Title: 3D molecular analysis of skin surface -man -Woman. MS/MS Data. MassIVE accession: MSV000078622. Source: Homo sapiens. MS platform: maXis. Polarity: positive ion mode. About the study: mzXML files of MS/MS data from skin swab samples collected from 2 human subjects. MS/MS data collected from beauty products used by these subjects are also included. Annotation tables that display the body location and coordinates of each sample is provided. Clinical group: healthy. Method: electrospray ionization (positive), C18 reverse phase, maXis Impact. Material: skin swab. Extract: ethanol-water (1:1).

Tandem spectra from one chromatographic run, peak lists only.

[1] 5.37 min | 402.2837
strong (>30%): 129.018 164.072 174.077 231.151 245.065 263.146 301.054 313.061 333.194 361.222 402.285
medium (5-30%): 251.809 273.102 327.940 364.270 367.228 369.237 393.937

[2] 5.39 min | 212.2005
strong (>30%): 212.200
medium (5-30%): 97.102 119.091 121.100 137.136 142.117 177.165 177.950 191.060

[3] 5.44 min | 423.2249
strong (>30%): 421.253 423.227
medium (5-30%): 141.094 183.065 244.264 250.148 250.195 251.121 294.155 311.180 335.122 364.262 391.228 407.242 412.715 413.224 418.973 420.714

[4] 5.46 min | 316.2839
strong (>30%): 128.064 131.166 149.055 161.111 165.089 171.031 185.120 219.125 227.060 252.248 254.243 257.150 280.276 296.080 297.181 299.284 301.060 316.286

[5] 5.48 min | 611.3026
strong (>30%): 611.304
medium (5-30%): 125.097 143.075 164.976 185.091 211.089 213.796 227.134 239.137 245.077 259.177 275.112 284.155 289.074 347.662 509.302 596.303 609.223

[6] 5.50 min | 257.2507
strong (>30%): 179.176 197.022 211.000 215.201 219.028 255.152 255.187 255.265
medium (5-30%): 237.067 238.046

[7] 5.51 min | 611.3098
strong (>30%): 114.101 245.133 252.024 255.121 275.126 327.814 332.196 356.220 370.040 398.156 411.652 427.194 456.050 464.732 494.729 583.133 609.331 611.305

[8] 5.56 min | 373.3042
strong (>30%): 254.246 255.249 373.307
medium (5-30%): 98.058 130.047 131.079 147.066 172.978 195.062 208.825 245.239 258.226 292.111 292.148 313.195 328.307 363.188 370.297

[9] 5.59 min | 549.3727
strong (>30%): 268.148 281.003 283.994 307.194 343.157 361.169 395.226 433.242 495.332 501.281 507.248 508.978 529.235 539.255 547.287 547.349
medium (5-30%): 195.963 219.102

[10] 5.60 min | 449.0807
strong (>30%): 121.104 139.073 149.938 223.142 248.830 268.272 283.062 292.166 307.159 331.228 331.699 351.133 430.239 432.294 446.373 447.251 447.317 449.084

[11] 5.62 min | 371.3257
strong (>30%): 268.263 371.327
medium (5-30%): 269.267 270.269
weak (<5%): 81.081 155.110 161.885 167.020 198.059 221.252 267.107 338.772 344.149 347.188 353.248 360.659 369.233 369.274

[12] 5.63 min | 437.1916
strong (>30%): 437.192
medium (5-30%): 190.991 239.085 245.034 245.062 283.195 303.088 304.093 321.210 322.871 326.151 342.225 345.654 356.750 396.208 419.242 421.258 435.273

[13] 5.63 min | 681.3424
strong (>30%): 107.084 173.130 199.109 226.988 267.142 274.182 279.171 285.109 337.126 348.256 396.288 437.192 438.197 509.258 648.312 679.308 679.343 681.346

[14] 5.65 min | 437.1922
strong (>30%): 437.194
weak (<5%): 126.098 177.117 213.057 227.062 300.118 314.754 323.121 327.169 356.987 358.353 391.082 397.183 398.025 399.280 417.262 427.877 434.315

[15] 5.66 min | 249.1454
strong (>30%): 155.016 247.079 249.146
medium (5-30%): 91.056 96.062 106.868 135.049 136.057 149.862 151.105 154.993 156.013 165.127 178.059 198.877 219.217 224.058 246.875

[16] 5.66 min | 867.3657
strong (>30%): 453.165 454.169 455.176
medium (5-30%): 141.007 177.054 281.895 291.207 327.176 370.730 395.111 395.721 436.263 437.194 449.085 449.220 449.270 609.351 823.777

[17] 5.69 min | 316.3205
strong (>30%): 316.319
medium (5-30%): 105.038 135.053 149.059 149.891 161.090 165.163 203.115 213.115 258.184 267.910 281.073 295.129 297.211
weak (<5%): 300.283

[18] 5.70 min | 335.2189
strong (>30%): 335.215
medium (5-30%): 99.069 105.042 123.044 131.079 147.056 157.046 184.101 223.100 223.129 250.116 253.125 259.174 267.122 273.089 290.148 317.219 318.085

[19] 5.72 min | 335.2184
strong (>30%): 335.218
medium (5-30%): 108.127 139.933 151.081 158.958 161.136 219.128 222.182 233.848 237.939 249.144 277.107 293.139 296.166 333.158 333.191 333.216 333.281

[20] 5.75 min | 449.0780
strong (>30%): 113.096 123.042 126.025 164.072 261.142 263.143 285.223 322.159 331.172 352.888 353.120 361.181 373.186 393.704 447.062 447.261 447.357 449.081

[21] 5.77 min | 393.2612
strong (>30%): 113.965 149.022 167.030 172.079 200.833 215.137 251.178 279.148 303.129 320.204 366.206 370.200 375.296 377.315 384.197 391.194 391.255 393.256

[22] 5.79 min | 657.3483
strong (>30%): 97.065 107.090 125.095 135.874 183.127 205.129 207.118 227.119 227.161 311.162 397.222 415.234 416.244 469.249 470.245 542.105 619.306 642.371

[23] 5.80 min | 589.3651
strong (>30%): 173.114 181.124 205.023 225.135 245.143 261.107 291.163 306.204 359.096 417.240 417.293 448.191 565.784 569.174 569.369 573.358 573.412 587.310

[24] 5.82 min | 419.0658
strong (>30%): 133.982 206.029 230.084 261.113 270.078 285.223 300.343 315.163 401.240 416.263 417.246 419.071
medium (5-30%): 299.133 325.009 331.217 361.245 404.235 417.268

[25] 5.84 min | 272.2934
strong (>30%): 270.315 272.293
medium (5-30%): 137.087 148.021 149.135 156.075 175.999 183.138 198.984 228.971 247.066 257.242
weak (<5%): 270.117

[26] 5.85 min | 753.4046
strong (>30%): 119.076 143.106 162.143 331.174 337.104 338.107 339.109 343.278 417.138 417.227 437.195 438.198 442.096 467.073 515.317 609.312 679.189 751.455

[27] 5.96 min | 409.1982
strong (>30%): 134.109 163.153 194.126 209.041 218.057 227.141 247.861 286.000 300.277 330.146 339.106 366.168 375.678 389.113 392.225 403.248 407.287 409.199

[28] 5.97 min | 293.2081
strong (>30%): 237.138 239.276 293.209
medium (5-30%): 127.922 137.048 203.102 231.214 247.996 251.021 277.176 277.223 291.160 291.192
weak (<5%): 144.835

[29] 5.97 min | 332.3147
strong (>30%): 105.030 174.161 175.983 217.179 265.181 316.228 332.316
medium (5-30%): 111.928 149.059 193.146 266.008 289.146 291.200 294.170 296.190

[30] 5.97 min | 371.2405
strong (>30%): 371.245
medium (5-30%): 109.104 125.096 127.106 172.829 193.813 227.123 228.129 252.135 261.104 268.259 286.158 305.118 309.199 311.125 323.175 345.003 369.229

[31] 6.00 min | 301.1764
strong (>30%): 301.177
medium (5-30%): 106.087 114.063 121.982 154.115 155.136 183.141 193.163 225.090 231.072 245.090 255.114 263.085 263.201 285.280 291.842 299.157 299.240

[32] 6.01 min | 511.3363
strong (>30%): 199.169 439.182 449.785 489.982 509.240 511.335
medium (5-30%): 117.065 137.104 227.179 245.155 247.166 307.696 357.115 447.273 464.762 467.276 495.354 509.327

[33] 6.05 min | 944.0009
strong (>30%): 189.046 237.169 285.095 308.185 393.294 472.929 546.619 684.177 689.299 715.408 776.485 797.889 845.269 858.776 881.290 933.426 942.490 943.992

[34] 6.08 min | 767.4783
strong (>30%): 511.333 765.440 767.477
medium (5-30%): 200.176 214.081 227.060 227.094 287.223 301.182 333.205 366.923 398.124 425.291 493.221 583.273 606.324 724.937 764.437

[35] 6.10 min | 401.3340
strong (>30%): 107.059 136.920 233.012 282.278 283.295 327.039 357.130 379.166 399.314 401.340
medium (5-30%): 251.128 252.945 263.153 273.089 281.187 314.161 333.863 382.709

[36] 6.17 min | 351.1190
strong (>30%): 351.122
medium (5-30%): 87.052 156.031 156.088 167.069 190.038 195.103 221.095 231.129 237.205 259.059 266.310 312.199 313.360 317.167 317.248 329.210 331.297

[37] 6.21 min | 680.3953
strong (>30%): 680.395
medium (5-30%): 185.072 227.199 341.228 347.150 351.120 365.131 366.134 382.207 571.194 593.023 638.015 671.199 677.390 677.911 678.395 678.436 678.696

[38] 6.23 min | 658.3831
strong (>30%): 658.381
medium (5-30%): 133.085 205.157 217.121 223.142 266.135 341.191 368.144 504.307 540.286 589.398 597.962 609.656 611.225 644.557 647.379 649.366 649.813

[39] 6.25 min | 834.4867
strong (>30%): 104.971 222.839 227.197 341.106 345.269 365.087 368.407 374.245 419.234 638.432 643.562 768.309 770.424 787.924 816.504 832.000 832.461 834.485

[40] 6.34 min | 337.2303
strong (>30%): 77.060 109.060 116.072 167.182 178.024 179.176 234.994 253.217 253.981 278.221 297.967 315.354 318.881 320.218 328.156 335.121 335.206 337.235

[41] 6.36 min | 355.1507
strong (>30%): 96.095 113.079 195.173 196.091 200.127 203.096 233.109 242.129 242.988 263.243 288.936 289.914 331.290 340.757 351.420 353.214 353.269 355.152

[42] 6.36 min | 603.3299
strong (>30%): 120.929 123.075 221.121 229.118 232.092 240.142 262.108 291.146 311.166 334.893 349.122 404.703 411.248 413.273 429.261 570.181 583.373 601.375

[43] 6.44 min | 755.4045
strong (>30%): 148.960 214.143 238.827 365.136 409.253 415.250 417.236 428.833 532.891 583.268 693.151 735.090 753.431
medium (5-30%): 227.129 367.277 467.315 641.357 739.505

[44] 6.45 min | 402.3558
strong (>30%): 283.262 402.355
medium (5-30%): 97.027 150.993 165.155 240.238 241.247 243.134 284.264 284.968 307.019 326.122 335.265 336.125 359.134 360.202 382.281 400.337

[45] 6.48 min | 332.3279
strong (>30%): 332.330
medium (5-30%): 115.056 117.065 118.014 119.087 120.088 127.151 143.855 212.239 272.235 272.737 279.707 287.301 307.194 309.171 313.172 330.218 330.294

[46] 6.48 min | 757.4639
strong (>30%): 235.177 365.137 366.137 650.620 743.424 755.241 755.458
medium (5-30%): 228.195 307.180 337.089 367.148 377.223 428.207 457.228 464.123 700.859 733.952 752.088

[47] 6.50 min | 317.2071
strong (>30%): 317.204
medium (5-30%): 105.024 118.965 149.061 169.128 200.850 203.144 205.779 264.148 273.135 278.198 315.216

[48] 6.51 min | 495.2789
strong (>30%): 124.121 133.088 162.026 162.075 202.161 225.156 227.203 228.209 235.193 280.153 300.253 362.123 365.135 383.172 451.272 455.319 479.261 493.305

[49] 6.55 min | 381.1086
strong (>30%): 176.078 212.137 280.243 310.059 312.695 381.106
medium (5-30%): 105.034 126.139 165.083 191.156 237.227 245.994 334.026 350.220 366.301 370.059 371.312 378.101

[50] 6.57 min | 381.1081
strong (>30%): 381.108
medium (5-30%): 113.938 145.043 215.148 279.108 297.988 305.289 341.220 361.230 379.259 379.289 379.317

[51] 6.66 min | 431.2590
strong (>30%): 431.261
medium (5-30%): 227.196 262.740 263.146 302.149 309.278 310.285 335.203 336.731 352.257 365.128 420.764 428.247 428.371 429.248 429.317 429.377 429.748

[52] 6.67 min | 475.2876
strong (>30%): 114.139 135.118 145.831 227.206 414.253 472.816 473.276 473.348 473.771 475.282
medium (5-30%): 190.016 243.174 271.162 307.068 351.185 365.124 375.242 396.220

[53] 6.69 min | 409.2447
strong (>30%): 227.199 409.249
medium (5-30%): 150.060 238.787 243.124 251.203 263.162 266.203 297.236 338.011 367.136 368.201 377.254 388.269 398.263 407.237 407.264 407.724

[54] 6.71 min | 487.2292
strong (>30%): 487.228
medium (5-30%): 105.073 125.095 183.175 205.052 251.181 295.218 313.279 317.198 319.204 329.210 365.114 368.254 394.230 476.063 479.317 485.222 485.282

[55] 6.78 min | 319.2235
strong (>30%): 319.223
medium (5-30%): 117.071 150.079 151.103 153.017 153.128 164.915 173.135 175.139 185.934 206.116 210.119 228.968 297.137 297.191 315.959 317.213 317.333

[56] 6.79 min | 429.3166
strong (>30%): 429.317
medium (5-30%): 171.143 207.212 213.130 221.142 319.221 320.226 323.336 324.326 325.330 365.122 387.164 391.252 397.263 411.309 412.958 427.289 427.383

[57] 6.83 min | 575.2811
strong (>30%): 102.091 117.069 136.824 149.056 213.168 255.169 287.156 298.174 301.278 375.250 376.211 455.358 496.382 519.827 556.905 572.403 573.022 575.284

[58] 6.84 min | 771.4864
strong (>30%): 119.087 171.104 304.364 315.174 365.122 523.277 573.303 591.309 653.415 771.476
medium (5-30%): 195.090 200.112 414.233 424.656 427.210 514.378 591.410 709.358

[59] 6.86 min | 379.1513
strong (>30%): 379.151
medium (5-30%): 184.023 199.035 215.002 237.187 243.093 265.139 265.246 290.684 295.201 319.204 337.140 342.018 347.343 377.219
weak (<5%): 267.937 309.893 363.294

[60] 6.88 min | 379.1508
strong (>30%): 379.152
medium (5-30%): 92.952 139.019 143.063 147.119 154.899 173.811 196.144 227.050 266.138 325.213 330.066 351.405 357.193 363.304 365.163 374.391 377.292

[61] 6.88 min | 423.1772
strong (>30%): 423.178
medium (5-30%): 111.119 153.123 226.951 259.135 261.222 264.106 276.153 330.685 332.718 351.178 357.205 359.216 387.242 400.243 408.331 421.269 421.282

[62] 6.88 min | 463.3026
strong (>30%): 463.301
medium (5-30%): 98.032 130.999 171.101 243.127 252.135 264.103 267.168 271.201 277.150 315.237 363.298 377.183 397.064 403.443 439.257 444.264 455.225

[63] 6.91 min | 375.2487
strong (>30%): 375.252
medium (5-30%): 91.053 107.051 171.023 216.110 224.971 244.041 260.223 275.195 289.088 292.128 312.853 333.249 337.232 343.231 366.218

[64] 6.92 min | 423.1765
strong (>30%): 423.177
medium (5-30%): 193.030 387.243 421.274
weak (<5%): 78.094 121.100 149.018 163.075 203.857 221.142 222.197 270.965 309.189 315.323 327.385 330.175 414.261 416.216

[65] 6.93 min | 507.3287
strong (>30%): 507.322
medium (5-30%): 78.019 113.051 115.054 127.030 137.136 141.092 173.109 311.208 364.202 372.848 425.374 442.216 475.812 477.289 489.322 504.794 505.210

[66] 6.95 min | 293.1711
strong (>30%): 293.170
medium (5-30%): 158.965 181.047 181.124 202.042 235.241 272.967 273.217 275.155 287.287 291.027 291.146 291.248
weak (<5%): 165.083

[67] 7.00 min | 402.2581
strong (>30%): 400.309 402.257
medium (5-30%): 270.186 271.247 283.263 307.183 329.163 345.177 362.965 365.243 367.312 373.425 380.660 391.260 391.773 393.969 399.310 400.221

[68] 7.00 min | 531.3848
strong (>30%): 531.386
medium (5-30%): 119.054 119.087 133.090 211.069 215.146 293.180 319.254 350.798 352.175 371.243 444.055 495.345 497.816 498.331 529.263 529.296 529.766

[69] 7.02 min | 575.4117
strong (>30%): 575.413
medium (5-30%): 135.081 137.106 181.051 221.113 243.189 314.994 329.246 337.100 337.126 365.120 394.301 397.294 457.322 494.163 507.135 528.082 571.831

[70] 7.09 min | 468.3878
strong (>30%): 177.114 284.172 451.360 468.395
medium (5-30%): 110.148 156.120 166.070 183.216 187.133 232.135 239.147 266.947 301.249 337.097 345.306 390.288 410.712 413.273

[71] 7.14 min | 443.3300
strong (>30%): 443.333
medium (5-30%): 111.115 137.015 143.134 176.972 247.238 257.258 282.048 383.190 414.909 421.932 427.321 440.309
weak (<5%): 151.110 175.118 295.974 384.299 407.322

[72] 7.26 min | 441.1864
strong (>30%): 441.189
medium (5-30%): 123.050 145.115 149.130 189.043 191.120 214.938 318.209 329.245 330.203 344.888 405.340 421.343 425.282 425.344 426.227 428.968 436.840

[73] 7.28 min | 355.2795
strong (>30%): 355.281
medium (5-30%): 135.079 167.913 185.139 200.855 295.276 296.276 297.222 313.304 314.307 331.304 332.301 333.315 342.725 353.251
weak (<5%): 171.129 338.303

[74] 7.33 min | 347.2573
strong (>30%): 109.104 307.256 323.203 347.255
medium (5-30%): 129.068 141.056 151.095 225.213 245.033 271.194 303.233 308.265 327.291 345.383
